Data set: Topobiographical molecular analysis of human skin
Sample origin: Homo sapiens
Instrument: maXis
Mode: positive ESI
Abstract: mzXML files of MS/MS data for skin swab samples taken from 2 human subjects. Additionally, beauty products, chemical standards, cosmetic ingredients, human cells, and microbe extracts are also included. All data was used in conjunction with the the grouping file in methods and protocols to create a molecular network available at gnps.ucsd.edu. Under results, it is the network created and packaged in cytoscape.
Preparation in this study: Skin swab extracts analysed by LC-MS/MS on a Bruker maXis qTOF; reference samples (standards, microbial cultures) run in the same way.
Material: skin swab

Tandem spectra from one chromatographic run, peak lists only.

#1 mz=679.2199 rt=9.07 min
231.196|19 243.093|45 248.984|19 327.078|25 337.103|532 338.109|123 339.104|33 365.134|1000 366.139|204 367.140|19 383.138|37 439.204|73 440.211|22 463.363|20 495.265|47 607.383|22 621.411|26 663.449|122

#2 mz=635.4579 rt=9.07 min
98.070|293 115.111|614 125.128|320 173.151|1000 175.125|280 231.197|507 233.178|280 241.202|333 307.241|307 337.105|773 365.132|320 383.266|373 388.276|280 487.341|307 561.390|293 626.975|974 627.498|280 627.979|547

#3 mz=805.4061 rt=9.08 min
129.987|65 141.115|58 182.132|53 201.164|58 283.259|100 295.202|51 321.182|49 337.102|1000 338.106|336 339.116|72 339.175|51 341.203|58 419.378|58 648.482|56 705.526|60 721.508|62 802.557|53 802.589|74

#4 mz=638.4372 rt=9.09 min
115.110|181 117.089|153 141.114|171 173.155|208 177.088|130 272.195|134 337.105|185 338.107|148 365.137|162 369.259|273 471.854|148 625.471|264 626.970|343 627.479|398 629.960|167 635.487|847 635.987|1000 636.484|662

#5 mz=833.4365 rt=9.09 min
107.083|58 131.098|55 159.077|74 232.947|55 233.171|63 269.717|66 283.257|55 303.219|58 309.276|58 315.192|77 362.317|55 365.133|1000 365.194|58 366.137|354 370.185|60 519.377|58 547.472|58 826.292|88

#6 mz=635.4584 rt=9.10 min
115.109|255 141.113|145 173.152|1000 177.093|176 185.128|145 214.152|158 231.191|218 233.170|418 270.731|194 338.099|242 359.258|170 365.142|164 626.976|424 627.470|545 628.994|158 629.457|321 629.956|273 630.744|164

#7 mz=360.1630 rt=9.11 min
104.992|14 105.032|314 106.035|25 125.991|14 133.984|13 141.107|15 158.959|19 163.074|1000 163.102|13 163.910|18 164.077|157 165.081|14 357.237|13

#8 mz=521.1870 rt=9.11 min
105.033|941 106.034|588 144.075|706 178.095|1000 211.206|588 225.148|647 246.140|618 251.042|618 270.315|559 295.220|588 354.840|706 363.176|618 377.219|559 436.337|824 487.376|706 505.337|588 507.431|588 519.370|588

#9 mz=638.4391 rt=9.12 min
117.088|67 173.151|124 175.131|73 233.174|101 289.236|69 298.739|79 301.715|69 626.974|115 627.980|85 628.476|73 629.451|107 629.958|81 630.461|91 634.987|85 635.349|69 635.486|897 635.990|1000 636.489|553

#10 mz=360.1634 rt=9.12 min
91.051|17 105.032|255 106.036|37 106.052|21 128.059|17 163.074|1000 164.076|105 223.084|17 321.108|21 358.276|12

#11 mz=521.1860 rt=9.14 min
153.069|244 165.048|221 178.090|233 243.096|198 251.043|407 363.168|1000 364.172|302 365.136|244 372.910|244 384.238|279 388.093|221 410.223|233 436.179|256 479.331|198 519.372|198

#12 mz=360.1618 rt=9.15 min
105.032|264 106.035|27 119.048|16 162.998|16 163.073|1000 163.944|16 164.077|118 165.078|11 166.081|16 166.984|18 269.134|15 277.184|16 295.182|17 321.093|15 343.145|20

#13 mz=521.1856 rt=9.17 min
116.061|471 132.972|431 135.115|471 144.825|412 177.093|529 216.914|412 232.904|373 243.110|471 243.940|373 252.036|431 363.169|1000 364.156|412 365.754|431 384.264|412 475.394|431 477.330|412 489.270|412 505.346|451

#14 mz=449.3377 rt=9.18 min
141.110|386 144.995|333 166.089|456 217.154|421 243.941|386 277.917|421 282.957|368 311.289|246 365.134|1000 366.131|754 367.208|351 399.079|333 405.367|404 406.367|368 407.326|281 447.189|333 447.236|386

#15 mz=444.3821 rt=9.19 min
94.075|38 95.084|39 145.120|38 155.147|33 192.181|31 192.948|34 199.069|30 214.097|39 264.910|30 265.250|91 309.276|1000 310.279|304 311.280|69 312.280|36 401.217|49 427.379|114 428.378|78 441.293|53

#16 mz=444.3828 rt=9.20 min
93.068|40 97.099|27 105.064|28 145.119|48 164.137|30 247.244|25 260.878|21 265.248|100 309.277|1000 309.353|23 310.281|275 311.282|97 315.048|21 370.174|23 378.962|20 379.834|23 427.372|130 428.378|61

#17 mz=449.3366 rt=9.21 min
107.966|169 113.058|169 128.958|223 129.985|177 167.149|200 169.193|185 177.083|169 195.144|185 226.107|208 251.043|285 279.017|169 325.845|185 365.135|1000 366.137|362 367.151|192 389.382|177 433.207|262 447.297|231

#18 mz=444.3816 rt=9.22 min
100.081|73 101.096|80 123.938|69 137.135|76 140.070|73 149.023|87 163.131|80 192.944|174 217.075|76 242.922|135 265.252|83 275.083|76 295.049|69 309.275|1000 310.283|375 327.214|73 427.374|212 442.292|80

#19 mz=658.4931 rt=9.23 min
105.029|522 117.087|565 177.112|630 177.146|500 195.103|630 197.116|543 208.936|500 280.904|500 282.937|522 289.235|500 322.124|652 337.107|587 341.267|674 342.287|522 365.134|1000 483.321|565 576.518|587 656.484|739

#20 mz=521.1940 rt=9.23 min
83.938|303 105.031|318 106.036|409 129.983|288 139.910|334 141.112|303 177.089|394 178.098|1000 200.964|303 307.140|303 308.948|334 365.129|334 458.319|424 479.330|303 518.305|303 519.392|409 519.437|303 519.469|303

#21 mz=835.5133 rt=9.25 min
115.110|648 121.103|676 127.109|595 217.157|729 223.088|621 231.204|810 280.211|595 290.718|676 365.132|1000 449.749|676 521.224|729 540.938|621 541.396|676 563.345|621 709.413|892 710.403|648 794.492|621 831.599|892

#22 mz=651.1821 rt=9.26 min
115.107|34 215.146|35 277.919|38 323.295|34 336.395|31 337.102|1000 337.179|34 337.848|40 338.104|203 339.106|44 349.115|31 365.128|63 381.350|32 383.228|34 647.412|50 647.484|43 649.441|62 649.509|47

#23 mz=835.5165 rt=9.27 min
173.155|433 185.130|433 206.075|350 215.151|500 260.159|367 302.212|400 337.098|417 360.254|383 371.108|417 509.303|417 523.386|350 543.373|433 564.346|433 583.267|583 709.422|1000 769.524|367 831.596|433 832.601|733

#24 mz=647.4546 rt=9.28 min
109.098|62 141.114|53 151.093|53 186.130|69 243.179|57 264.186|73 302.136|50 335.214|53 337.103|1000 338.105|99 343.185|55 351.396|53 365.165|55 366.132|73 628.469|50 643.627|55 644.787|50 645.478|55

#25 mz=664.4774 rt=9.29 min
115.107|503 117.087|192 173.152|516 226.957|185 233.172|318 241.187|179 327.754|192 337.099|238 347.282|192 365.137|1000 366.140|252 568.432|179 620.466|185 655.998|199 656.495|351 656.987|179 659.399|185 660.415|192

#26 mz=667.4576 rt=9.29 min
173.156|176 214.152|80 232.180|74 233.050|69 237.097|69 244.173|71 311.206|124 337.095|80 365.134|74 366.141|96 510.895|69 655.985|176 656.501|93 658.792|71 663.654|88 664.508|1000 665.011|753 665.515|335

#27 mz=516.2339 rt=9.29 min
105.032|227 106.035|97 123.045|223 172.107|70 175.044|73 176.969|63 177.089|1000 178.094|80 179.094|70 183.102|77 190.896|63 251.053|70 259.169|63 305.130|67 315.175|77 321.136|77 377.186|357 378.198|107

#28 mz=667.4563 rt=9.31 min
115.111|144 117.089|89 119.085|96 173.151|134 174.157|70 365.138|68 366.134|64 429.304|64 496.253|62 655.989|62 656.499|185 657.000|71 658.459|64 659.970|66 664.443|59 664.510|1000 665.010|765 665.513|609

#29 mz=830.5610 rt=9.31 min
101.058|1000 129.052|803 173.147|442 221.067|410 255.189|393 279.233|442 329.986|393 341.265|606 365.137|442 415.289|393 416.229|393 473.302|623 522.423|426 563.351|459 669.424|508 709.400|459 813.569|590 814.581|967

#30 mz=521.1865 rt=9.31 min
123.042|555 127.071|583 178.087|528 337.110|583 365.133|611 366.150|528 378.185|528 417.203|555 438.237|611 477.312|1000 479.384|445 503.311|639 507.373|555 516.803|695

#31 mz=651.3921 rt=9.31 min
107.056|49 175.132|31 183.215|34 228.123|31 279.190|51 317.137|31 333.288|31 335.221|31 337.103|1000 337.158|36 338.106|215 339.107|52 445.828|31 459.235|34 647.476|40 648.487|88 649.431|53 649.487|47

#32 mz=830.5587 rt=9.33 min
101.061|268 111.043|290 129.054|326 255.195|369 328.262|268 330.231|282 341.268|847 415.229|297 487.323|311 495.295|268 541.368|1000 542.384|319 687.430|333 709.412|413 813.566|464 814.580|594 828.126|369 828.644|543

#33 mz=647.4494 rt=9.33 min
149.064|35 181.082|37 202.048|38 309.269|37 327.761|40 331.183|35 337.102|1000 338.103|134 349.211|49 350.253|35 363.927|38 365.130|49 443.321|40 534.682|38 638.809|37 644.131|35 644.485|52 644.519|46

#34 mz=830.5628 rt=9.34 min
101.057|622 111.041|537 129.053|853 185.139|354 299.059|293 323.290|293 341.266|1000 342.272|890 415.226|695 470.314|451 541.371|768 669.411|305 687.433|597 709.417|634 813.563|792 814.572|597 827.645|476 828.630|439

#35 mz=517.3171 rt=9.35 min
98.978|68 105.032|346 123.045|75 175.012|75 176.013|68 177.030|78 177.089|1000 178.091|186 190.910|78 227.196|68 251.044|68 323.024|81 377.191|471 378.187|95 406.191|78 430.984|85 499.226|78 517.315|75

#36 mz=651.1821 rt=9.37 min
110.062|34 117.089|30 121.101|30 177.091|54 190.125|33 199.147|31 243.171|31 282.148|43 297.181|37 311.154|34 337.103|1000 338.103|213 339.113|80 345.898|39 369.261|33 409.378|34 559.033|33 649.461|125

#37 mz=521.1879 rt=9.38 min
105.032|1000 142.115|359 171.133|391 177.087|375 178.090|375 187.037|312 193.191|438 194.124|359 239.145|375 253.158|375 265.156|359 285.954|312 321.172|406 337.102|344 378.191|328 439.825|375 473.290|359 477.306|297

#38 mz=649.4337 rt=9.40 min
120.077|36 129.990|36 173.144|36 175.136|44 212.176|39 216.138|38 293.130|36 298.275|38 308.253|38 313.275|64 337.101|1000 337.230|36 338.104|195 339.112|61 365.135|53 611.514|36 647.439|44 647.481|49

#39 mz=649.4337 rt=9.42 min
109.069|26 115.112|26 175.130|40 183.104|28 190.125|25 201.108|27 219.124|26 221.115|27 233.181|44 242.929|26 269.721|25 282.943|26 337.102|1000 337.186|27 338.105|235 339.103|50 365.138|39 485.299|25

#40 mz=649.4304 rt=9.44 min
130.982|34 135.119|35 173.152|40 177.117|37 261.104|35 279.200|39 305.279|32 310.155|32 323.220|35 323.291|56 337.102|1000 337.259|39 338.106|199 339.106|35 365.132|48 481.880|34 647.466|32 647.921|32

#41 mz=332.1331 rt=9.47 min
99.043|49 105.032|253 106.034|56 149.058|1000 150.061|226 151.064|47 151.098|44 176.982|56 247.871|44 249.097|47 249.907|49 289.106|47 315.124|63

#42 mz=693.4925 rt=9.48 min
117.091|524 153.089|595 159.143|667 173.151|857 192.937|524 231.193|738 243.937|595 278.131|548 299.726|595 309.267|1000 337.104|595 353.081|762 365.134|976 381.102|857 600.438|595 644.409|548 686.506|595 687.494|643

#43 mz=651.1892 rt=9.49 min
192.945|26 194.162|26 204.156|30 214.152|26 239.083|26 245.941|24 250.908|30 269.858|24 337.102|1000 338.104|213 338.195|34 361.875|26 365.127|34 381.113|26 403.478|30 446.269|25 648.500|28 649.457|142

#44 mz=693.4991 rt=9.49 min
173.151|709 243.946|479 249.194|521 261.112|500 283.256|500 297.239|479 353.067|729 365.132|979 376.972|542 379.142|771 379.268|479 382.096|667 521.212|1000 680.964|500 685.512|688 688.005|688 688.570|521 691.450|813

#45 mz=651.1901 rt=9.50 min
177.088|45 189.087|15 207.123|15 234.180|18 261.144|18 275.254|15 311.292|26 312.287|45 313.180|16 337.103|1000 338.108|212 339.109|74 365.140|28 563.795|15 599.309|15 647.891|16 648.513|18 649.462|144

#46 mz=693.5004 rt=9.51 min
115.110|1000 157.121|337 173.150|643 175.129|459 231.191|337 233.173|540 269.713|540 298.743|347 337.099|367 356.783|439 365.133|714 371.246|398 381.109|735 685.014|632 685.518|602 687.991|377 691.529|632 691.890|408

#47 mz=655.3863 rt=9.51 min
105.031|183 129.076|208 173.154|175 279.197|225 279.825|192 283.254|233 291.254|175 291.889|175 295.179|200 305.185|175 309.276|242 333.840|175 337.104|550 338.106|1000 365.127|616 417.304|208 460.386|217 521.196|175

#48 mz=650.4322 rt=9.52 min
105.031|36 133.086|39 177.089|279 178.091|42 200.860|37 233.177|41 243.180|44 272.208|42 311.291|441 312.295|97 337.102|1000 337.160|37 338.104|120 350.159|42 377.189|75 378.201|52 512.399|58 633.433|49

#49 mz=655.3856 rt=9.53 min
115.075|171 155.125|178 214.149|158 234.171|158 243.171|171 302.825|164 327.765|158 335.251|171 337.101|1000 338.104|932 340.108|192 341.299|171 365.134|158 366.138|302 371.116|178 381.199|158 396.179|164 504.815|158

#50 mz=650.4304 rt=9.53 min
105.031|67 145.100|30 155.123|30 157.100|30 159.107|33 177.089|275 178.094|50 311.292|150 312.296|91 337.102|1000 338.106|203 339.110|78 365.136|41 377.193|69 378.196|31 518.463|34 633.421|40 648.407|31

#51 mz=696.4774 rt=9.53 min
115.109|104 117.090|61 173.150|140 174.152|68 175.126|95 231.192|53 255.155|75 309.119|65 337.100|58 381.109|87 487.311|53 685.015|130 685.515|107 686.012|73 688.492|63 693.529|1000 694.031|811 694.532|565

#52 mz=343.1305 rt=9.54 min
105.032|366 106.036|59 107.966|141 132.056|55 133.082|53 145.067|51 163.074|1000 164.077|51 175.947|44 205.123|57 206.026|44 207.038|44 279.160|48 283.181|44 325.214|42 327.082|53 328.200|42

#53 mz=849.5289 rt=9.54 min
149.084|371 173.150|355 214.149|452 251.156|371 263.243|371 269.852|403 307.259|403 337.105|629 365.126|516 509.300|742 523.318|355 537.484|371 559.922|403 577.364|581 723.430|984 813.110|403 846.737|371 847.625|1000

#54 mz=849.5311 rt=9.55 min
100.091|489 117.095|511 141.107|489 148.965|622 173.150|644 198.111|489 233.169|756 279.183|556 283.258|756 285.010|467 365.146|511 419.199|533 509.304|644 510.309|756 709.400|667 723.427|1000 724.443|533 846.624|533

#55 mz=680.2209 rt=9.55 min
105.035|34 177.089|25 231.192|17 272.205|17 327.076|26 337.103|597 337.309|25 338.106|104 339.107|34 340.110|22 365.133|1000 366.136|287 367.140|53 368.143|20 378.197|48 607.377|17 677.487|18 677.625|22

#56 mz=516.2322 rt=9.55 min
105.032|310 106.041|76 107.967|108 141.110|70 141.169|76 142.108|56 161.087|56 175.950|70 177.089|1000 178.092|225 186.896|56 226.944|61 265.960|58 377.194|424 378.200|58 451.949|56 473.290|58 477.306|164

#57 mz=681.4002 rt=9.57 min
115.110|20 177.090|57 178.095|15 214.156|22 216.925|14 231.192|16 269.716|14 290.223|17 291.220|15 337.102|518 338.106|88 338.314|28 339.107|28 365.135|1000 366.136|315 367.140|37 663.450|21 664.453|19

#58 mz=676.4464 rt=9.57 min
105.034|74 137.140|30 177.090|264 178.095|65 330.242|31 337.101|668 337.305|183 338.105|77 338.313|62 365.047|37 365.133|1000 366.137|201 367.138|32 377.189|83 378.199|31 465.357|54 673.495|31 674.525|33

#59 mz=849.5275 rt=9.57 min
101.058|218 112.042|247 189.169|218 203.131|228 233.170|257 269.718|208 283.254|317 315.902|238 341.263|416 342.276|247 373.102|228 383.165|307 496.376|228 509.305|297 577.344|257 626.736|218 723.425|1000 846.626|584

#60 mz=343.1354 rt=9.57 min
105.032|500 106.033|78 107.966|48 163.073|1000 164.079|85 164.104|68 169.061|75 217.079|146 240.231|119 255.164|68 273.104|65 293.211|61 309.207|71 327.072|129 328.067|71 341.254|65

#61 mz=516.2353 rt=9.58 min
101.058|56 105.031|153 106.038|47 123.046|89 175.794|49 177.089|1000 178.092|242 259.912|47 265.101|54 279.117|52 337.102|56 369.788|56 377.191|200 378.195|56 379.249|49 469.353|54 477.314|75 499.221|77

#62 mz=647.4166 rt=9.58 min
135.078|65 152.077|54 183.099|57 214.077|62 225.106|67 255.082|57 255.235|57 311.290|65 337.102|1000 338.108|81 343.204|59 378.127|59 385.204|62 414.414|62 423.349|57 437.796|81 517.431|57 645.489|67

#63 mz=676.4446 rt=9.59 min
173.155|20 177.088|67 177.117|14 283.263|26 323.293|18 337.103|456 337.304|69 338.104|102 338.314|20 339.104|15 365.134|1000 366.137|157 367.135|42 377.200|24 465.349|16 537.414|20 663.451|16 674.513|20

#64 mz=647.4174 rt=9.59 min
133.098|79 165.078|49 167.072|49 171.105|56 173.147|72 185.076|59 213.074|56 240.925|61 243.946|74 255.228|61 309.119|54 335.185|54 337.103|1000 338.100|97 355.273|54 440.317|59 455.328|130 644.495|51

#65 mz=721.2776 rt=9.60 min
112.084|462 129.987|808 181.060|500 283.262|1000 291.213|481 307.271|692 308.265|692 345.125|462 347.271|519 365.131|808 366.136|519 377.186|596 381.104|596 391.213|462 417.197|654 538.795|519 717.524|481 719.532|654

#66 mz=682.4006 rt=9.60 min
97.063|25 132.985|25 173.155|32 177.091|39 233.167|31 261.199|25 277.909|25 281.050|24 337.103|317 337.854|30 338.106|224 339.106|32 365.135|1000 366.138|336 367.140|74 664.437|26 679.544|36 680.510|25

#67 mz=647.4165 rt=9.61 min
185.891|53 213.076|158 214.074|65 253.072|61 255.226|79 305.137|51 307.140|59 311.294|101 312.315|55 337.101|1000 338.110|130 342.280|49 365.134|73 389.225|53 408.883|49 455.339|73 637.463|51 645.472|63

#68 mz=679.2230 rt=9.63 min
177.085|20 243.092|15 283.257|28 299.244|12 307.116|11 337.102|432 338.105|79 365.134|1000 366.137|152 367.139|25 495.265|12

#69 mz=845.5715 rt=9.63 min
115.110|140 127.145|118 197.113|124 215.126|199 265.163|156 283.194|113 302.057|113 338.107|129 341.267|1000 342.272|365 343.270|280 429.246|161 522.214|129 555.390|403 841.668|118 843.172|194 843.560|129 843.610|204

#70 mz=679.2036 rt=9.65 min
97.061|15 106.038|16 175.128|16 241.200|15 243.174|15 323.292|16 337.102|544 338.106|116 339.110|31 359.948|17 365.133|1000 366.136|220 367.138|34 613.783|15 662.445|15 676.613|17 677.506|23 677.605|20

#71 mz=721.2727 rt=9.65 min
105.033|361 115.111|268 141.110|247 177.092|237 247.205|237 250.138|237 283.261|619 284.264|330 337.098|247 338.107|268 381.103|1000 399.180|402 441.327|278 599.300|247 601.275|258 718.376|247 718.548|278 719.511|258

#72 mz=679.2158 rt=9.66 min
115.114|19 173.151|29 177.086|14 226.946|14 231.194|26 241.203|17 243.096|15 283.261|18 337.102|467 338.104|78 339.107|16 365.134|1000 366.137|248 367.140|29 377.196|12 407.353|11 417.183|12 676.605|11

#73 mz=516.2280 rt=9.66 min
105.033|303 106.036|95 123.040|88 141.100|50 174.124|50 177.090|1000 178.093|177 179.097|48 226.939|45 239.148|45 260.939|95 299.306|48 365.133|48 369.196|45 377.196|197 378.190|118 477.292|70 499.220|50

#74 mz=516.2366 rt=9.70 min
98.981|34 105.031|159 106.036|33 107.966|33 123.040|65 123.937|34 175.020|31 177.089|1000 178.092|61 243.939|33 250.898|33 365.151|49 369.792|31 377.192|195 379.191|34 477.308|38 499.236|54 500.245|87
